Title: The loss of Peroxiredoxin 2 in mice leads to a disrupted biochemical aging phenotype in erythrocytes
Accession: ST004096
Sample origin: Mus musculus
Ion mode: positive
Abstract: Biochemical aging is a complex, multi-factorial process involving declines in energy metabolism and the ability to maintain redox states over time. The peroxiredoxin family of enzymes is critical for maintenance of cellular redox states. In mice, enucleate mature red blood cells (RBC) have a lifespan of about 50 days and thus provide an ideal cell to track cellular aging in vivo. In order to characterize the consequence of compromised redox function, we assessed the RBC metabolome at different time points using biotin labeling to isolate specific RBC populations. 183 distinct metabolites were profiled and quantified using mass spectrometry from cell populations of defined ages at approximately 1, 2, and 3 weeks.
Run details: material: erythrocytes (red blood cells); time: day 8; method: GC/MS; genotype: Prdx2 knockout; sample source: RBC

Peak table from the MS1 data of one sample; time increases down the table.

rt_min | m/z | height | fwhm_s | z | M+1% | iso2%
3.29 | 54.1 | 1.1e5 | 1 | - | - | -
3.29 | 205.8 | 8.3e4 | 1 | - | - | -
3.30 | 99.7 | 2.1e5 | 2 | - | - | -
3.30 | 96.0 | 1.0e5 | 2 | - | - | -
3.30 | 88.2 | 1.3e5 | 1 | - | - | -
3.30 | 282.2 | 1.0e5 | 12 | - | - | -
3.30 | 87.1 | 7.9e4 | 1 | - | - | -
3.30 | 196.3 | 6.6e4 | 1 | - | - | -
3.30 | 241.9 | 6.5e4 | 2 | - | - | -
3.30 | 204.1 | 2.2e5 | 2 | - | - | -
3.30 | 99.3 | 1.1e5 | 2 | - | - | -
3.30 | 90.1 | 1.0e5 | 1 | - | - | -
3.30 | 92.9 | 8.1e4 | 2 | - | - | -
3.31 | 209.1 | 1.4e5 | 3 | - | - | -
3.31 | 204.4 | 1.3e5 | 2 | - | - | -
3.32 | 50.4 | 5.9e4 | 2 | - | - | -
3.33 | 130.7 | 8.8e4 | 2 | - | - | -
3.35 | 99.1 | 1.9e5 | 1 | - | - | -
3.35 | 142.6 | 1.4e5 | 2 | - | - | -
3.35 | 98.7 | 9.8e4 | 1 | - | - | -
3.35 | 103.9 | 7.0e4 | 1 | - | - | -
3.36 | 189.2 | 2.0e5 | 3 | - | - | -
3.36 | 115.2 | 1.2e5 | 1 | - | - | -
3.36 | 202.4 | 9.0e4 | 2 | - | - | -
3.37 | 86.7 | 2.5e5 | 1 | - | - | -
3.37 | 115.0 | 2.0e5 | 2 | - | - | -
3.37 | 187.4 | 1.9e5 | 2 | - | - | -
3.37 | 113.4 | 1.7e5 | 1 | - | - | -
3.37 | 67.1 | 1.2e5 | 1 | - | - | -
3.37 | 130.1 | 1.1e5 | 1 | - | - | -
3.37 | 205.8 | 9.2e4 | 4 | - | - | -
3.37 | 242.2 | 9.2e4 | 1 | - | - | -
3.37 | 98.2 | 8.2e4 | 2 | - | - | -
3.37 | 52.4 | 8.2e4 | 1 | - | - | -
3.37 | 50.7 | 6.6e4 | 3 | - | - | -
3.37 | 52.0 | 1.6e5 | 2 | - | - | -
3.37 | 113.0 | 1.1e5 | 2 | - | - | -
3.37 | 205.1 | 1.0e5 | 1 | - | - | -
3.37 | 53.1 | 1.0e5 | 1 | - | - | -
3.37 | 79.0 | 7.2e4 | 2 | - | - | -
3.37 | 133.4 | 6.7e4 | 2 | - | - | -
3.37 | 131.5 | 1.5e5 | 2 | - | - | -
3.38 | 85.1 | 1.9e5 | 1 | - | - | -
3.39 | 84.1 | 1.7e5 | 4 | - | - | -
3.39 | 95.1 | 6.5e4 | 2 | - | - | -
3.40 | 99.4 | 1.5e5 | 2 | - | - | -
3.40 | 156.9 | 2.5e5 | 2 | - | - | -
3.40 | 96.0 | 8.3e4 | 3 | - | - | -
3.40 | 63.9 | 6.7e4 | 2 | - | - | -
3.40 | 54.1 | 2.4e5 | 2 | - | - | -
3.40 | 85.1 | 1.8e5 | 1 | - | - | -
3.40 | 98.1 | 1.5e5 | 1 | - | - | -
3.40 | 53.0 | 1.4e5 | 1 | - | - | -
3.40 | 88.2 | 1.1e5 | 1 | - | - | -
3.40 | 66.7 | 1.1e5 | 4 | - | - | -
3.40 | 89.2 | 7.3e4 | 1 | - | - | -
3.40 | 154.9 | 7.1e4 | 1 | - | - | -
3.40 | 126.2 | 6.4e4 | 1 | - | - | -
3.41 | 67.5 | 2.2e5 | 2 | - | - | -
3.41 | 141.1 | 2.1e5 | 1 | - | - | -
3.41 | 98.9 | 1.3e5 | 2 | - | - | -
3.41 | 128.2 | 7.8e4 | 1 | - | - | -
3.41 | 113.0 | 7.1e4 | 2 | - | - | -
3.41 | 155.4 | 6.8e4 | 1 | - | - | -
3.41 | 141.8 | 1.6e5 | 2 | - | - | -
3.42 | 265.2 | 6.7e4 | 1 | - | - | -
3.42 | 267.1 | 1.1e5 | 1 | - | - | -
3.44 | 66.0 | 1.2e5 | 3 | - | - | -
3.44 | 128.2 | 1.4e5 | 1 | - | - | -
3.44 | 142.1 | 8.9e4 | 1 | - | - | -
3.44 | 85.3 | 8.8e4 | 2 | - | - | -
3.44 | 87.0 | 8.3e4 | 1 | - | - | -
3.44 | 173.2 | 8.2e4 | 2 | - | - | -
3.44 | 127.1 | 7.7e4 | 2 | - | - | -
3.46 | 206.3 | 1.3e5 | 2 | - | - | -
3.49 | 129.1 | 2.4e5 | 2 | - | - | -
3.49 | 157.9 | 2.1e5 | 2 | - | - | -
3.49 | 79.2 | 1.5e5 | 1 | - | - | -
3.49 | 118.1 | 1.8e5 | 1 | - | - | -
3.49 | 97.1 | 1.4e5 | 1 | - | - | -
3.49 | 119.1 | 1.1e5 | 2 | - | - | -
3.49 | 127.8 | 1.0e5 | 1 | - | - | -
3.49 | 187.3 | 9.8e4 | 2 | - | - | -
3.49 | 169.0 | 8.4e4 | 2 | - | - | -
3.49 | 170.1 | 2.5e5 | 2 | - | - | -
3.49 | 83.1 | 7.0e4 | 2 | - | - | -
3.49 | 81.0 | 6.6e4 | 2 | - | - | -
3.49 | 78.5 | 6.5e4 | 3 | - | - | -
3.49 | 221.2 | 6.0e4 | 1 | - | - | -
3.50 | 96.3 | 1.3e5 | 2 | - | - | -
3.50 | 237.1 | 8.9e4 | 1 | - | - | -
3.51 | 111.4 | 1.6e5 | 1 | - | - | -
3.51 | 282.1 | 1.1e5 | 2 | - | - | -
3.51 | 194.1 | 6.2e4 | 2 | 1 | 22 | -
3.51 | 52.1 | 1.4e5 | 1 | - | - | -
3.51 | 109.8 | 6.9e4 | 2 | - | - | -
3.52 | 205.8 | 8.5e4 | 5 | - | - | -
3.52 | 116.8 | 5.9e4 | 2 | - | - | -
3.53 | 178.1 | 2.1e5 | 1 | - | - | -
3.53 | 162.2 | 1.8e5 | 1 | - | - | -
3.53 | 179.2 | 7.9e4 | 2 | - | - | -
3.53 | 161.4 | 6.5e4 | 1 | - | - | -
3.53 | 151.1 | 2.5e5 | 2 | - | - | -
3.53 | 283.2 | 6.7e4 | 1 | - | - | -
3.54 | 111.1 | 9.5e4 | 1 | - | - | -
3.54 | 194.1 | 8.1e4 | 1 | - | - | -
3.54 | 79.0 | 7.0e4 | 3 | - | - | -
3.54 | 134.4 | 6.7e4 | 2 | - | - | -
3.54 | 169.4 | 1.5e5 | 1 | - | - | -
3.54 | 186.1 | 1.3e5 | 1 | - | - | -
3.54 | 63.1 | 1.0e5 | 2 | - | - | -
3.54 | 51.0 | 8.1e4 | 3 | - | - | -
3.55 | 97.1 | 1.5e5 | 2 | - | - | -
3.55 | 50.3 | 7.7e4 | 1 | - | - | -
3.55 | 80.8 | 6.6e4 | 2 | - | - | -
3.55 | 82.1 | 2.3e5 | 1 | - | - | -
3.55 | 53.1 | 2.1e5 | 1 | - | - | -
3.55 | 83.1 | 1.8e5 | 1 | - | - | -
3.55 | 88.1 | 1.8e5 | 1 | - | - | -
3.55 | 154.1 | 1.5e5 | 2 | - | - | -
3.55 | 117.1 | 1.3e5 | 1 | - | - | -
3.55 | 65.5 | 1.2e5 | 3 | - | - | -
3.55 | 126.1 | 1.2e5 | 1 | - | - | -
3.55 | 127.0 | 1.1e5 | 1 | - | - | -
3.55 | 209.1 | 1.1e5 | 3 | - | - | -
3.55 | 153.0 | 7.8e4 | 2 | - | - | -
3.55 | 94.9 | 6.3e4 | 2 | - | - | -
3.56 | 129.1 | 2.4e5 | 2 | - | - | -
3.56 | 96.1 | 1.3e5 | 2 | - | - | -
3.56 | 67.2 | 1.3e5 | 1 | - | - | -
3.56 | 81.1 | 1.1e5 | 2 | - | - | -
3.57 | 91.1 | 9.1e4 | 2 | - | - | -
3.58 | 187.3 | 8.0e4 | 1 | - | - | -
3.58 | 206.2 | 9.2e4 | 5 | - | - | -
3.58 | 177.0 | 6.5e4 | 2 | - | - | -
3.60 | 66.4 | 5.7e4 | 2 | - | - | -
3.60 | 205.2 | 6.1e4 | 2 | - | - | -
3.61 | 51.2 | 6.9e4 | 5 | - | - | -
3.62 | 70.9 | 9.1e4 | 3 | - | - | -
3.62 | 283.1 | 7.0e4 | 1 | - | - | -
3.62 | 103.0 | 7.6e4 | 2 | - | - | -
3.63 | 79.1 | 7.5e4 | 1 | - | - | -
3.63 | 55.9 | 6.7e4 | 2 | - | - | -
3.63 | 91.2 | 6.6e4 | 2 | - | - | -
3.63 | 129.1 | 1.4e5 | 1 | - | - | -
3.64 | 145.1 | 1.4e5 | 3 | - | - | -
3.64 | 84.4 | 6.8e4 | 2 | - | - | -
3.65 | 93.2 | 7.5e4 | 2 | - | - | -
3.65 | 57.2 | 2.3e5 | 2 | - | - | -
3.65 | 204.3 | 7.0e4 | 1 | - | - | -
3.66 | 190.8 | 6.4e4 | 2 | - | - | -
3.66 | 242.2 | 5.9e4 | 1 | - | - | -
3.66 | 85.2 | 8.7e4 | 2 | - | - | -
3.66 | 54.2 | 7.7e4 | 2 | - | - | -
3.66 | 128.0 | 1.1e5 | 2 | - | - | -
3.66 | 156.4 | 9.4e4 | 2 | - | - | -
3.67 | 173.1 | 1.8e5 | 1 | 1 | 22 | -
3.67 | 157.2 | 1.5e5 | 2 | - | - | -
3.67 | 102.2 | 1.2e5 | 2 | - | - | -
3.67 | 114.1 | 1.2e5 | 2 | - | - | -
3.67 | 172.0 | 7.1e4 | 2 | - | - | -
3.67 | 126.0 | 6.8e4 | 1 | - | - | -
3.67 | 115.1 | 6.7e4 | 3 | - | - | -
3.67 | 98.2 | 6.3e4 | 2 | - | - | -
3.67 | 114.6 | 7.2e4 | 2 | - | - | -
3.68 | 145.4 | 7.1e4 | 3 | - | - | -
3.68 | 169.7 | 6.0e4 | 3 | - | - | -
3.69 | 209.1 | 9.9e4 | 2 | - | - | -
3.69 | 279.4 | 7.7e4 | 2 | - | - | -
3.69 | 63.1 | 6.3e4 | 5 | - | - | -
3.69 | 249.4 | 6.0e4 | 1 | - | - | -
3.69 | 208.1 | 2.5e5 | 3 | - | - | -
3.69 | 193.1 | 1.4e5 | 4 | - | - | -
3.69 | 194.0 | 9.1e4 | 1 | 1 | 23 | -
3.69 | 119.1 | 7.3e4 | 4 | - | - | -
3.69 | 252.2 | 6.8e4 | 1 | - | - | -
3.69 | 265.1 | 2.6e5 | 1 | - | - | -
3.69 | 249.0 | 1.4e5 | 1 | - | - | -
3.69 | 96.0 | 1.0e5 | 2 | - | - | -
3.69 | 266.1 | 9.4e4 | 2 | - | - | -
3.69 | 110.1 | 7.6e4 | 1 | - | - | -
3.69 | 267.1 | 7.5e4 | 2 | - | - | -
3.69 | 251.1 | 6.3e4 | 1 | - | - | -
3.70 | 177.0 | 6.6e4 | 2 | - | - | -
3.71 | 219.7 | 2.6e5 | 1 | - | - | -
3.71 | 148.1 | 2.0e5 | 3 | - | - | -
3.71 | 190.2 | 1.2e5 | 2 | - | - | -
3.71 | 262.4 | 1.0e5 | 1 | - | - | -
3.71 | 83.1 | 9.4e4 | 1 | - | - | -
3.71 | 189.1 | 2.5e5 | 1 | - | - | -
3.71 | 191.1 | 2.4e5 | 3 | - | - | -
3.71 | 174.3 | 1.4e5 | 1 | - | - | -
3.71 | 115.1 | 8.4e4 | 2 | - | - | -
3.71 | 176.2 | 6.5e4 | 1 | - | - | -
3.71 | 218.6 | 9.4e4 | 1 | - | - | -
3.71 | 132.0 | 8.3e4 | 2 | - | - | -
3.71 | 95.0 | 6.5e4 | 2 | - | - | -
3.72 | 145.1 | 6.2e4 | 3 | - | - | -
3.72 | 170.0 | 9.0e4 | 5 | - | - | -
3.74 | 187.4 | 1.1e5 | 2 | - | - | -
3.74 | 206.2 | 1.1e5 | 1 | - | - | -
3.74 | 95.2 | 5.8e4 | 2 | - | - | -
3.75 | 145.5 | 5.9e4 | 2 | - | - | -
3.75 | 206.6 | 1.6e5 | 2 | - | - | -
3.75 | 78.1 | 1.1e5 | 3 | - | - | -
3.76 | 146.2 | 1.0e5 | 3 | - | - | -
3.76 | 280.7 | 1.5e5 | 1 | - | - | -
3.77 | 105.1 | 1.7e5 | 1 | - | - | -
3.77 | 103.0 | 9.6e4 | 2 | - | - | -
3.78 | 119.2 | 6.0e4 | 3 | - | - | -
3.79 | 67.1 | 9.3e4 | 2 | - | - | -
3.79 | 148.9 | 6.2e4 | 3 | - | - | -
3.79 | 170.2 | 9.1e4 | 3 | - | - | -
3.79 | 204.1 | 6.0e4 | 2 | - | - | -
3.80 | 78.0 | 8.1e4 | 3 | - | - | -
3.80 | 132.6 | 6.4e4 | 1 | - | - | -
3.81 | 205.5 | 6.3e4 | 4 | - | - | -
3.81 | 149.2 | 8.1e4 | 3 | - | - | -
3.81 | 50.8 | 7.9e4 | 2 | - | - | -
3.81 | 119.7 | 7.8e4 | 2 | - | - | -
3.81 | 221.2 | 5.8e4 | 3 | - | - | -
3.82 | 120.4 | 6.8e4 | 2 | - | - | -
3.82 | 116.1 | 1.2e5 | 1 | - | - | -
3.83 | 187.3 | 9.6e4 | 4 | - | - | -
3.83 | 190.2 | 1.1e5 | 1 | - | - | -
3.84 | 117.1 | 6.2e4 | 3 | - | - | -
3.84 | 206.6 | 1.8e5 | 5 | - | - | -
3.85 | 280.8 | 1.3e5 | 3 | - | - | -
3.85 | 146.0 | 8.6e4 | 2 | - | - | -
3.85 | 283.2 | 7.9e4 | 2 | - | - | -
3.85 | 101.1 | 6.1e4 | 1 | - | - | -
3.86 | 142.2 | 1.6e5 | 1 | - | - | -
3.86 | 156.2 | 1.1e5 | 1 | - | - | -
3.86 | 115.5 | 6.1e4 | 2 | - | - | -
3.86 | 59.3 | 6.0e4 | 2 | - | - | -
3.86 | 131.0 | 1.0e5 | 3 | - | - | -
3.87 | 149.2 | 9.1e4 | 2 | - | - | -
3.87 | 78.1 | 2.0e5 | 1 | - | - | -
3.87 | 169.1 | 1.6e5 | 2 | - | - | -
3.87 | 55.1 | 1.3e5 | 2 | - | - | -
3.87 | 84.2 | 1.0e5 | 1 | - | - | -
3.87 | 96.1 | 8.5e4 | 2 | - | - | -
3.88 | 99.7 | 2.5e5 | 2 | - | - | -
3.88 | 85.2 | 2.3e5 | 1 | - | - | -
3.88 | 71.1 | 2.1e5 | 2 | - | - | -
3.88 | 70.1 | 2.0e5 | 3 | - | - | -
3.88 | 198.2 | 1.3e5 | 1 | - | - | -
3.88 | 125.3 | 1.1e5 | 1 | - | - | -
3.88 | 54.1 | 6.6e4 | 2 | - | - | -
3.88 | 114.5 | 2.1e5 | 2 | - | - | -
3.88 | 99.1 | 6.7e4 | 2 | - | - | -
3.89 | 66.0 | 8.9e4 | 2 | - | - | -
3.89 | 242.3 | 6.8e4 | 2 | - | - | -
3.89 | 143.0 | 6.1e4 | 3 | - | - | -
3.89 | 63.2 | 6.6e4 | 1 | - | - | -
3.90 | 93.1 | 6.1e4 | 1 | - | - | -
3.90 | 119.2 | 9.4e4 | 2 | - | - | -
3.90 | 194.1 | 9.2e4 | 1 | - | - | -
3.90 | 265.1 | 6.6e4 | 1 | - | - | -
3.91 | 120.1 | 2.5e5 | 2 | 1 | 16 | -
3.91 | 71.3 | 9.8e4 | 2 | - | - | -
3.91 | 189.5 | 7.0e4 | 2 | - | - | -
3.92 | 187.7 | 1.2e5 | 2 | - | - | -
3.93 | 206.3 | 1.3e5 | 2 | - | - | -
3.93 | 208.1 | 1.4e5 | 2 | - | - | -
3.93 | 209.3 | 1.0e5 | 2 | - | - | -
3.95 | 157.4 | 2.5e5 | 2 | 1 | 14 | -
3.95 | 128.9 | 2.5e5 | 1 | 1 | 18 | -
3.95 | 144.1 | 6.0e4 | 2 | - | - | -
3.96 | 157.1 | 2.5e5 | 1 | 1 | 14 | -
3.96 | 129.3 | 1.2e5 | 1 | - | - | -
3.96 | 156.4 | 6.2e4 | 2 | - | - | -
3.96 | 281.8 | 6.2e4 | 2 | - | - | -
3.96 | 170.1 | 8.1e4 | 3 | - | - | -
3.96 | 191.6 | 1.2e5 | 3 | - | - | -
3.96 | 96.1 | 8.0e4 | 3 | - | - | -
3.97 | 206.0 | 7.3e4 | 2 | - | - | -
3.98 | 57.4 | 5.7e4 | 3 | - | - | -
3.98 | 282.2 | 7.9e4 | 5 | - | - | -
3.99 | 190.0 | 8.0e4 | 2 | - | - | -
3.99 | 145.3 | 6.4e4 | 3 | - | - | -
3.99 | 170.4 | 6.5e4 | 2 | - | - | -
4.00 | 146.2 | 8.0e4 | 2 | - | - | -
4.00 | 187.0 | 6.8e4 | 3 | - | - | -
4.00 | 71.0 | 6.6e4 | 4 | - | - | -
4.01 | 267.2 | 7.2e4 | 1 | - | - | -
4.02 | 116.1 | 6.4e4 | 1 | - | - | -
4.03 | 280.9 | 1.6e5 | 2 | - | - | -
4.03 | 187.8 | 1.4e5 | 3 | - | - | -
4.03 | 146.1 | 1.0e5 | 1 | - | - | -
4.03 | 84.1 | 8.6e4 | 6 | - | - | -
4.04 | 96.1 | 7.4e4 | 2 | - | - | -
4.05 | 206.4 | 1.3e5 | 4 | - | - | -
4.05 | 86.1 | 1.1e5 | 5 | - | - | -
4.06 | 248.1 | 1.2e5 | 1 | 1 | 27 | -
4.07 | 143.4 | 7.4e4 | 2 | - | - | -
4.07 | 99.3 | 2.0e5 | 1 | - | - | -
4.07 | 316.3 | 1.1e5 | 1 | - | - | -
4.07 | 119.1 | 9.1e4 | 3 | - | - | -
4.08 | 117.1 | 2.6e5 | 1 | - | - | -
4.08 | 265.3 | 2.5e5 | 1 | - | - | -
4.08 | 132.1 | 2.2e5 | 2 | - | - | -
4.08 | 144.8 | 2.0e5 | 2 | - | - | -
4.08 | 189.1 | 1.7e5 | 1 | - | - | -
4.08 | 205.1 | 1.6e5 | 2 | - | - | -
4.08 | 222.2 | 1.6e5 | 1 | - | - | -
4.08 | 70.1 | 1.4e5 | 2 | - | - | -
4.08 | 66.1 | 1.2e5 | 1 | - | - | -
4.08 | 103.0 | 1.2e5 | 1 | - | - | -
4.08 | 172.6 | 1.1e5 | 1 | - | - | -
4.08 | 133.9 | 8.2e4 | 2 | - | - | -
4.08 | 61.2 | 7.9e4 | 1 | - | - | -
4.08 | 114.2 | 7.7e4 | 1 | - | - | -
4.08 | 190.3 | 7.3e4 | 5 | - | - | -
4.08 | 122.1 | 7.2e4 | 1 | - | - | -
4.08 | 123.1 | 6.2e4 | 1 | - | - | -
4.08 | 196.1 | 6.0e4 | 2 | - | - | -
4.08 | 128.9 | 5.8e4 | 2 | - | - | -
4.08 | 115.0 | 2.6e5 | 1 | - | - | -
4.08 | 178.0 | 2.0e5 | 1 | - | - | -
4.08 | 144.3 | 1.8e5 | 1 | - | - | -
4.08 | 58.1 | 1.6e5 | 2 | - | - | -
4.08 | 137.0 | 1.4e5 | 1 | - | - | -
4.08 | 206.1 | 1.3e5 | 1 | - | - | -
4.08 | 116.1 | 1.3e5 | 2 | - | - | -
4.08 | 121.1 | 1.1e5 | 1 | - | - | -
4.08 | 177.0 | 1.1e5 | 1 | - | - | -
4.08 | 159.1 | 1.1e5 | 2 | - | - | -
4.08 | 160.1 | 1.0e5 | 1 | 1 | 15 | -
4.08 | 105.0 | 8.9e4 | 1 | - | - | -
4.08 | 57.2 | 8.8e4 | 1 | - | - | -
4.08 | 63.1 | 8.7e4 | 2 | - | - | -
4.08 | 87.2 | 8.0e4 | 2 | - | - | -
4.08 | 136.1 | 7.6e4 | 1 | - | - | -
4.08 | 189.9 | 7.3e4 | 3 | - | - | -
4.08 | 107.0 | 7.3e4 | 1 | - | - | -
4.08 | 194.1 | 7.2e4 | 2 | - | - | -
4.08 | 246.1 | 5.8e4 | 1 | - | - | -
4.08 | 86.9 | 5.8e4 | 2 | - | - | -
4.08 | 143.0 | 8.5e4 | 2 | - | - | -
4.10 | 191.4 | 9.0e4 | 1 | - | - | -
4.10 | 51.0 | 8.2e4 | 1 | - | - | -
4.10 | 282.2 | 8.0e4 | 1 | - | - | -
4.11 | 193.1 | 1.1e5 | 2 | 1 | 18 | -
4.11 | 96.0 | 1.1e5 | 2 | - | - | -
4.11 | 170.1 | 9.3e4 | 1 | - | - | -
4.11 | 56.1 | 1.5e5 | 2 | - | - | -
4.11 | 110.0 | 1.2e5 | 1 | - | - | -
4.11 | 125.1 | 9.7e4 | 1 | - | - | -
4.11 | 206.4 | 8.5e4 | 2 | - | - | -
4.11 | 65.9 | 5.9e4 | 2 | - | - | -
4.12 | 189.2 | 1.0e5 | 1 | - | - | -
4.12 | 103.1 | 6.6e4 | 1 | - | - | -
4.13 | 85.9 | 8.2e4 | 2 | - | - | -
4.13 | 85.2 | 6.6e4 | 2 | - | - | -
4.13 | 132.8 | 6.1e4 | 3 | - | - | -
4.13 | 69.0 | 1.9e5 | 6 | - | - | -
4.14 | 190.4 | 7.9e4 | 1 | - | - | -
4.15 | 206.2 | 1.5e5 | 2 | - | - | -
4.15 | 120.0 | 1.2e5 | 3 | - | - | -
4.15 | 149.1 | 9.8e4 | 3 | - | - | -
4.15 | 131.3 | 7.1e4 | 1 | - | - | -
4.15 | 296.3 | 6.3e4 | 1 | - | - | -
4.18 | 146.4 | 9.1e4 | 3 | - | - | -
4.19 | 117.0 | 6.6e4 | 2 | - | - | -
4.19 | 318.1 | 2.1e5 | 1 | 1 | 21 | -
4.19 | 116.1 | 8.9e4 | 1 | - | - | -
4.19 | 225.2 | 7.6e4 | 1 | - | - | -
4.20 | 187.5 | 8.8e4 | 3 | - | - | -
4.20 | 190.7 | 7.6e4 | 2 | - | - | -
4.21 | 58.6 | 7.1e4 | 1 | - | - | -
4.21 | 281.1 | 1.8e5 | 3 | - | - | -
4.21 | 131.1 | 1.7e5 | 1 | - | - | -
4.21 | 100.0 | 1.0e5 | 2 | - | - | -
4.22 | 115.1 | 1.4e5 | 1 | - | - | -
4.22 | 174.2 | 1.1e5 | 1 | - | - | -
4.22 | 58.1 | 1.1e5 | 2 | - | - | -
4.22 | 170.1 | 9.8e4 | 4 | - | - | -
4.22 | 71.0 | 6.6e4 | 2 | - | - | -
4.22 | 57.2 | 8.5e4 | 2 | - | - | -
4.22 | 145.0 | 5.8e4 | 2 | - | - | -
4.22 | 267.1 | 5.7e4 | 1 | - | - | -
4.23 | 84.1 | 7.4e4 | 2 | - | - | -
4.23 | 172.2 | 7.2e4 | 1 | - | - | -
4.23 | 55.2 | 6.8e4 | 3 | - | - | -
4.23 | 70.0 | 6.4e4 | 3 | - | - | -
4.24 | 66.0 | 9.7e4 | 2 | - | - | -
4.24 | 84.7 | 6.1e4 | 3 | - | - | -
4.25 | 191.8 | 1.3e5 | 1 | - | - | -
4.25 | 96.1 | 6.7e4 | 2 | - | - | -
4.25 | 117.1 | 6.4e4 | 2 | - | - | -
4.25 | 189.4 | 5.9e4 | 3 | - | - | -
4.26 | 209.2 | 9.8e4 | 2 | - | - | -
4.28 | 282.2 | 5.9e4 | 3 | - | - | -
4.29 | 117.1 | 5.8e4 | 2 | - | - | -
4.30 | 57.2 | 1.5e5 | 2 | - | - | -
4.30 | 84.1 | 1.0e5 | 2 | - | - | -
4.30 | 205.9 | 8.1e4 | 1 | - | - | -
4.31 | 206.5 | 1.7e5 | 3 | - | - | -
4.31 | 295.2 | 1.0e5 | 1 | 1 | 29 | 26
